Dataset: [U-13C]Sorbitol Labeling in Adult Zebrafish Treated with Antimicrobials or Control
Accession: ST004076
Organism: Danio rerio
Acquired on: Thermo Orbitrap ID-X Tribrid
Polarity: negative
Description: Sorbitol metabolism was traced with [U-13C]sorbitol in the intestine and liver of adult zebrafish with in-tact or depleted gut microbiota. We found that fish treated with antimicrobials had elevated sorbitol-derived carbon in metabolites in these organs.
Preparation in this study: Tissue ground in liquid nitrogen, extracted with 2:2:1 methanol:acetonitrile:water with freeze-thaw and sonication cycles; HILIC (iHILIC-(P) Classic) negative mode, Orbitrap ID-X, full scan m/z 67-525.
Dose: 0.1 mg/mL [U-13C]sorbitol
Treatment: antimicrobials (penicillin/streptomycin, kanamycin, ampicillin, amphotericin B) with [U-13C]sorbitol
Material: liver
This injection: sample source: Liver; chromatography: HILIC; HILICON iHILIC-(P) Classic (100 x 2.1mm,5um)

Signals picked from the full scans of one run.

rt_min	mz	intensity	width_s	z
2.06	98.949	5.4e3	7	-
2.06	101.025	4.9e3	5	-
2.06	99.045	4.2e3	17	-
2.06	142.051	3.0e3	20	-
2.06	218.007	2.6e3	3	-
2.07	143.035	4.1e4	18	-
2.07	80.917	3.6e3	20	-
2.07	313.164	3.2e3	14	-
2.07	127.040	2.9e3	16	-
2.07	546.319	2.8e3	12	-
2.07	158.989	2.7e3	5	-
2.07	100.946	2.6e3	6	-
2.07	203.128	2.6e3	8	-
2.07	790.539	2.4e4	13	1
2.07	547.295	1.7e4	17	-
2.07	100.934	8.5e3	2	-
2.07	135.945	6.9e3	10	-
2.07	532.285	6.5e3	4	-
2.07	788.523	6.2e3	13	-
2.07	116.072	5.3e3	1	-
2.07	135.971	4.3e3	11	-
2.07	307.166	3.8e3	15	-
2.07	159.029	3.0e3	3	-
2.07	397.352	2.9e3	13	-
2.07	243.053	2.5e3	3	-
2.07	352.223	2.5e3	3	-
2.08	355.187	3.5e3	22	-
2.08	720.497	3.5e3	14	-
2.08	141.012	3.2e3	5	-
2.08	106.041	2.5e3	24	-
2.09	284.267	1.5e4	21	-
2.09	295.191	7.5e3	22	-
2.09	105.970	7.2e3	8	-
2.09	389.164	5.4e3	16	-
2.10	245.048	1.1e4	9	-
2.10	242.966	4.7e3	15	-
2.10	98.949	4.7e3	4	-
2.10	748.528	4.2e3	13	-
2.10	161.045	4.2e3	15	-
2.10	776.523	3.7e3	12	1
